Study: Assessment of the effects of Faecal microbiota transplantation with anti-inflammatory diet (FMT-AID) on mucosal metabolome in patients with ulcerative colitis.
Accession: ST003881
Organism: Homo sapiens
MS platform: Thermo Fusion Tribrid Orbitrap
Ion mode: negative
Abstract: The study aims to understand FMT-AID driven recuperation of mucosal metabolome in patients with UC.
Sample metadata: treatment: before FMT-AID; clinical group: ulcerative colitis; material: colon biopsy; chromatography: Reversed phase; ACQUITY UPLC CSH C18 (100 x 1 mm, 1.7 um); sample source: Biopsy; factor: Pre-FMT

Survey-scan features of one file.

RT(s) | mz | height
710 | 330.8995 | 2.0e4
710 | 397.0787 | 1.7e4
710 | 764.5576 | 1.5e4
710 | 459.1000 | 1.4e4
710 | 520.3777 | 1.2e4
712 | 310.9314 | 1.4e5
712 | 180.8995 | 1.3e5
712 | 522.2844 | 1.2e5
712 | 146.9612 | 9.0e4
712 | 304.9143 | 7.8e4
712 | 510.2538 | 7.3e4
712 | 260.9165 | 6.0e4
712 | 328.9040 | 5.6e4
712 | 135.0310 | 5.4e4
712 | 512.2695 | 4.7e4
712 | 571.2896 | 3.8e4
712 | 528.2642 | 3.5e4
712 | 447.1442 | 3.3e4
712 | 311.1605 | 3.1e4
712 | 396.8916 | 2.9e4
712 | 390.8746 | 2.7e4
712 | 262.9119 | 2.6e4
712 | 355.1120 | 2.5e4
712 | 83.0629 | 2.3e4
712 | 209.9190 | 1.9e4
712 | 395.1304 | 1.8e4
712 | 217.9523 | 1.5e4
712 | 436.2551 | 1.4e4
712 | 371.1246 | 1.2e4
712 | 383.1433 | 1.2e4
712 | 132.9818 | 1.2e4
712 | 116.0713 | 1.2e4
712 | 266.1608 | 1.2e4
712 | 310.1569 | 1.2e4
712 | 174.0018 | 1.1e4
712 | 885.5510 | 1.1e4
714 | 160.9765 | 8.5e4
714 | 194.9242 | 6.7e4
714 | 207.0121 | 4.7e4
714 | 260.9023 | 4.7e4
714 | 322.8871 | 4.6e4
714 | 178.9489 | 3.9e4
714 | 372.9018 | 3.3e4
714 | 288.9368 | 2.7e4
714 | 257.0491 | 2.6e4
714 | 409.2365 | 2.5e4
714 | 136.8942 | 2.4e4
714 | 159.9467 | 2.4e4
714 | 550.3157 | 2.1e4
714 | 324.8829 | 1.9e4
714 | 496.2685 | 1.7e4
714 | 309.1017 | 1.7e4
714 | 469.2271 | 1.5e4
714 | 344.1573 | 1.5e4
714 | 382.1310 | 1.2e4
714 | 278.8750 | 1.1e4
715 | 191.9462 | 1.3e5
715 | 546.2822 | 6.8e4
715 | 367.1588 | 5.7e4
715 | 737.5384 | 4.5e4
715 | 369.1276 | 3.0e4
715 | 396.1467 | 2.2e4
715 | 534.3572 | 1.6e4
715 | 231.0036 | 1.4e4
715 | 739.5348 | 1.3e4
715 | 102.9377 | 1.2e4
717 | 198.9315 | 4.2e4
717 | 159.9792 | 2.9e4
717 | 243.0334 | 2.7e4
717 | 136.8720 | 2.5e4
717 | 182.8999 | 2.0e4
717 | 268.8686 | 1.9e4
717 | 169.0141 | 1.6e4
717 | 294.8855 | 1.5e4
717 | 136.9322 | 1.4e4
717 | 437.2677 | 1.4e4
717 | 179.0711 | 1.1e4
719 | 170.8331 | 1.6e5
719 | 168.8361 | 9.6e4
719 | 172.8301 | 7.0e4
719 | 256.0287 | 6.9e4
719 | 174.8290 | 3.2e4
719 | 188.9027 | 2.3e4
719 | 173.4681 | 2.2e4
719 | 172.8318 | 2.1e4
719 | 328.8899 | 2.1e4
719 | 511.2572 | 2.0e4
719 | 134.8750 | 1.9e4
719 | 510.2832 | 1.5e4
719 | 230.9902 | 1.4e4
719 | 250.8878 | 1.4e4
719 | 266.9192 | 1.2e4
721 | 115.9233 | 4.5e4
721 | 738.5417 | 2.2e4
721 | 197.0091 | 1.7e4
721 | 257.9192 | 1.5e4
721 | 130.9469 | 1.4e4
721 | 270.8623 | 1.2e4
722 | 208.9214 | 4.9e4
722 | 100.9351 | 2.7e4
722 | 318.8755 | 1.9e4
722 | 284.8780 | 1.8e4
722 | 327.9215 | 1.7e4
722 | 243.8994 | 1.7e4
722 | 97.9312 | 1.6e4
722 | 237.9243 | 1.6e4
722 | 244.9855 | 1.4e4
722 | 216.9219 | 1.4e4
722 | 218.9823 | 1.1e4
724 | 173.9261 | 1.9e5
724 | 191.9187 | 7.1e4
724 | 506.1969 | 5.4e4
724 | 121.9045 | 5.2e4
724 | 192.9934 | 3.4e4
724 | 124.8944 | 3.3e4
724 | 174.9263 | 2.1e4
724 | 189.8612 | 1.5e4
724 | 115.9242 | 1.4e4
724 | 158.8923 | 1.4e4
724 | 138.8899 | 1.4e4
724 | 291.7858 | 1.3e4
724 | 85.9464 | 1.2e4
726 | 116.9247 | 6.2e4
726 | 246.8866 | 3.9e4
726 | 446.9065 | 2.7e4
726 | 234.9118 | 1.9e4
726 | 230.8695 | 1.8e4
726 | 298.9846 | 1.6e4
726 | 293.7830 | 1.4e4
726 | 306.0770 | 1.4e4
726 | 126.8899 | 1.4e4
726 | 153.0192 | 1.3e4
726 | 249.8434 | 1.3e4
726 | 114.9898 | 1.3e4
726 | 436.8778 | 1.1e4
728 | 215.9217 | 1.5e5
728 | 135.8946 | 7.9e4
728 | 378.9190 | 5.9e4
728 | 185.9111 | 4.9e4
728 | 200.8588 | 4.6e4
728 | 177.9030 | 3.3e4
728 | 259.9339 | 2.9e4
728 | 199.8510 | 2.9e4
728 | 315.9747 | 2.7e4
728 | 197.9632 | 2.6e4
728 | 161.9135 | 2.3e4
728 | 217.9010 | 1.7e4
728 | 98.9489 | 1.7e4
728 | 345.8622 | 1.2e4
729 | 136.8915 | 2.2e5
729 | 129.9363 | 1.8e5
729 | 145.9235 | 7.3e4
729 | 132.9000 | 3.5e4
729 | 142.9288 | 3.0e4
729 | 242.9760 | 2.1e4
729 | 120.9075 | 2.0e4
729 | 145.9415 | 2.0e4
729 | 229.8925 | 1.4e4
729 | 265.9509 | 1.3e4
729 | 252.9036 | 1.1e4
731 | 129.9757 | 2.3e5
731 | 119.9074 | 1.7e5
731 | 136.8629 | 1.1e5
731 | 316.9482 | 9.0e4
731 | 101.9411 | 6.9e4
731 | 216.8538 | 3.3e4
731 | 137.8917 | 2.2e4
731 | 175.9685 | 2.0e4
731 | 364.1254 | 2.0e4
731 | 270.9711 | 1.7e4
731 | 374.9070 | 1.7e4
731 | 130.9366 | 1.7e4
731 | 410.2223 | 1.5e4
731 | 155.8740 | 1.3e4
733 | 121.9439 | 5.0e4
733 | 201.9061 | 4.4e4
733 | 194.9058 | 4.3e4
733 | 300.9025 | 3.9e4
733 | 189.9315 | 3.6e4
733 | 213.8799 | 2.7e4
733 | 368.8901 | 2.3e4
733 | 83.9307 | 1.7e4
733 | 264.9347 | 1.7e4
733 | 514.8941 | 1.5e4
733 | 333.9386 | 1.3e4
733 | 236.8579 | 1.2e4
733 | 148.9700 | 1.1e4
735 | 158.9784 | 2.6e5
735 | 294.9537 | 2.8e4
735 | 181.9174 | 2.7e4
735 | 437.2412 | 2.6e4
735 | 253.9190 | 2.5e4
735 | 150.9827 | 2.0e4
735 | 374.2454 | 1.6e4
735 | 332.9222 | 1.5e4
735 | 462.8798 | 1.2e4
735 | 215.8768 | 1.1e4
736 | 248.9606 | 1.8e5
736 | 119.9468 | 1.5e5
736 | 225.0617 | 1.4e5
736 | 140.9859 | 1.1e5
736 | 420.2511 | 9.1e4
736 | 232.9148 | 6.3e4
736 | 238.9318 | 5.8e4
736 | 148.9496 | 4.9e4
736 | 184.9159 | 4.8e4
736 | 306.9195 | 4.1e4
736 | 207.9675 | 3.7e4
736 | 130.9834 | 3.6e4
736 | 384.9360 | 2.7e4
736 | 228.9603 | 2.2e4
736 | 322.1147 | 1.7e4
736 | 267.0733 | 1.5e4
736 | 452.9236 | 1.4e4
736 | 122.9755 | 1.4e4
736 | 339.8784 | 1.3e4
736 | 172.9579 | 1.2e4
736 | 152.9784 | 1.2e4
736 | 230.9560 | 1.1e4
738 | 180.9730 | 1.3e5
738 | 329.8495 | 3.1e4
738 | 331.8466 | 2.3e4
738 | 243.0624 | 1.9e4
738 | 124.0072 | 1.8e4
738 | 215.0329 | 1.8e4
738 | 362.9413 | 1.7e4
738 | 256.8467 | 1.3e4
738 | 290.8739 | 1.1e4
740 | 152.0022 | 2.0e4
740 | 149.0468 | 1.2e4
742 | 138.8600 | 2.5e4
742 | 342.0600 | 1.3e4
743 | 136.8630 | 1.4e5
743 | 131.9514 | 2.5e4
743 | 169.0870 | 1.1e4
745 | 346.0563 | 3.1e4
745 | 194.0458 | 2.7e4
745 | 151.0260 | 1.4e4
745 | 193.0353 | 1.2e4
747 | 178.9777 | 8.4e4
747 | 240.9109 | 1.9e4
747 | 118.8995 | 1.3e4
747 | 116.0716 | 1.2e4
749 | 118.9326 | 2.8e4
749 | 241.0120 | 2.1e4
749 | 225.9239 | 1.3e4
749 | 201.9323 | 1.3e4
749 | 232.9446 | 1.3e4
749 | 173.8942 | 1.2e4
750 | 166.9242 | 9.9e4
750 | 136.9644 | 5.0e4
750 | 226.9963 | 3.1e4
750 | 333.0429 | 2.0e4
750 | 150.9466 | 1.8e4
750 | 143.9335 | 1.1e4
752 | 233.8612 | 8.1e4
752 | 219.9516 | 5.6e4
752 | 138.9800 | 5.2e4
752 | 193.9519 | 4.5e4
752 | 257.0071 | 3.1e4
752 | 271.9296 | 1.8e4
752 | 308.9165 | 1.5e4
752 | 223.9512 | 1.3e4
752 | 251.8718 | 1.2e4
754 | 163.8973 | 2.0e5
754 | 271.8351 | 1.4e5
754 | 177.9569 | 8.3e4
754 | 235.8582 | 5.8e4
754 | 279.8668 | 5.1e4
754 | 150.8894 | 2.3e4
754 | 164.8973 | 2.2e4
754 | 138.0559 | 1.3e4
754 | 237.8554 | 1.2e4
754 | 174.9603 | 1.2e4
754 | 134.8667 | 1.2e4
754 | 446.0723 | 1.1e4
754 | 230.9000 | 1.1e4
756 | 281.8638 | 3.3e4
756 | 205.8833 | 1.9e4
756 | 238.9368 | 1.8e4
756 | 228.9029 | 1.6e4
756 | 261.9395 | 1.4e4
756 | 112.9875 | 1.3e4
756 | 384.8629 | 1.3e4
756 | 222.8860 | 1.1e4
757 | 269.8381 | 1.5e5
757 | 94.9250 | 7.3e4
757 | 165.8943 | 6.4e4
757 | 199.0013 | 2.2e4
757 | 296.8907 | 1.4e4
757 | 450.0809 | 1.3e4
757 | 304.5263 | 1.2e4
759 | 169.8338 | 2.2e5
759 | 171.8316 | 6.7e4
759 | 438.5671 | 2.7e4
759 | 289.9343 | 2.5e4
759 | 167.9281 | 2.4e4
759 | 176.8840 | 2.0e4
759 | 222.9477 | 1.7e4
759 | 357.9222 | 1.3e4
759 | 164.8392 | 1.1e4
761 | 167.8366 | 1.9e5
761 | 273.8322 | 4.5e4
761 | 316.5320 | 1.7e4
761 | 629.0746 | 1.5e4
761 | 96.9220 | 1.2e4
761 | 199.8939 | 1.1e4
763 | 211.9180 | 2.2e5
763 | 92.9279 | 1.1e5
763 | 213.9151 | 6.4e4
763 | 146.9232 | 3.4e4
763 | 157.8993 | 2.4e4
763 | 458.0784 | 2.2e4
764 | 201.8892 | 2.0e5
764 | 203.8863 | 1.2e5
764 | 193.8574 | 1.1e5
764 | 191.8604 | 9.4e4
764 | 325.5375 | 4.2e4
764 | 154.8984 | 4.2e4
764 | 173.8290 | 2.1e4
764 | 159.8962 | 1.3e4
764 | 151.8740 | 1.2e4
766 | 156.8953 | 3.0e4
766 | 268.8481 | 1.3e4
766 | 209.9227 | 1.2e4
768 | 195.8545 | 3.0e4
768 | 141.8680 | 1.8e4
768 | 129.8672 | 1.7e4
768 | 263.8563 | 1.5e4
770 | 668.0966 | 1.6e4
770 | 650.0530 | 1.4e4
770 | 241.8999 | 1.1e4
770 | 510.9604 | 1.1e4
771 | 156.8657 | 1.4e4
771 | 141.9124 | 1.3e4
771 | 117.9357 | 1.2e4
771 | 207.8427 | 1.1e4
773 | 165.8438 | 2.8e4
773 | 260.8163 | 2.1e4
773 | 281.8546 | 1.3e4
773 | 123.8777 | 1.1e4
775 | 153.8685 | 2.1e5
775 | 155.8655 | 1.3e5
775 | 157.8629 | 1.2e5
775 | 161.8498 | 9.6e4
775 | 177.8447 | 8.5e4
775 | 179.8418 | 7.7e4
775 | 203.8444 | 7.3e4
775 | 258.8192 | 6.2e4
775 | 211.8308 | 3.8e4
775 | 243.7904 | 1.1e4
776 | 159.8600 | 6.3e4
776 | 124.8911 | 3.3e4
776 | 652.0825 | 1.8e4
776 | 338.8747 | 1.6e4
776 | 241.7934 | 1.6e4
776 | 181.8975 | 1.4e4
778 | 628.0711 | 6.4e4
778 | 261.8135 | 4.3e4
778 | 225.8459 | 2.0e4
778 | 689.0752 | 1.8e4
778 | 164.8967 | 1.7e4
778 | 301.8266 | 1.4e4
778 | 200.8054 | 1.2e4
778 | 156.9252 | 1.1e4
778 | 319.8277 | 1.1e4
780 | 122.8940 | 1.3e5
780 | 253.8270 | 5.9e4
780 | 116.9303 | 3.6e4
780 | 181.8389 | 2.5e4
780 | 206.8402 | 2.4e4
780 | 222.8423 | 1.6e4
780 | 393.8504 | 1.3e4
780 | 617.9603 | 1.3e4
782 | 201.8020 | 1.0e5
782 | 223.8488 | 6.2e4
782 | 208.8372 | 2.5e4
782 | 118.9324 | 2.0e4
783 | 164.8360 | 1.1e5
783 | 163.8468 | 9.9e4
783 | 256.8222 | 6.6e4
783 | 477.5665 | 2.9e4
783 | 158.8466 | 1.9e4
783 | 196.8113 | 1.5e4
783 | 138.9067 | 1.3e4
783 | 227.9035 | 1.2e4
783 | 284.9914 | 1.1e4
785 | 193.8156 | 5.1e4
785 | 220.8556 | 1.4e4
785 | 166.8331 | 1.1e4
785 | 651.0986 | 1.1e4
787 | 222.8526 | 1.7e4
787 | 227.8790 | 1.5e4
789 | 154.8686 | 2.2e4
789 | 161.8756 | 1.5e4
789 | 314.0238 | 1.4e4
789 | 540.9351 | 1.1e4
790 | 676.0939 | 1.2e4
792 | 221.8517 | 6.2e4
792 | 476.5586 | 1.5e4
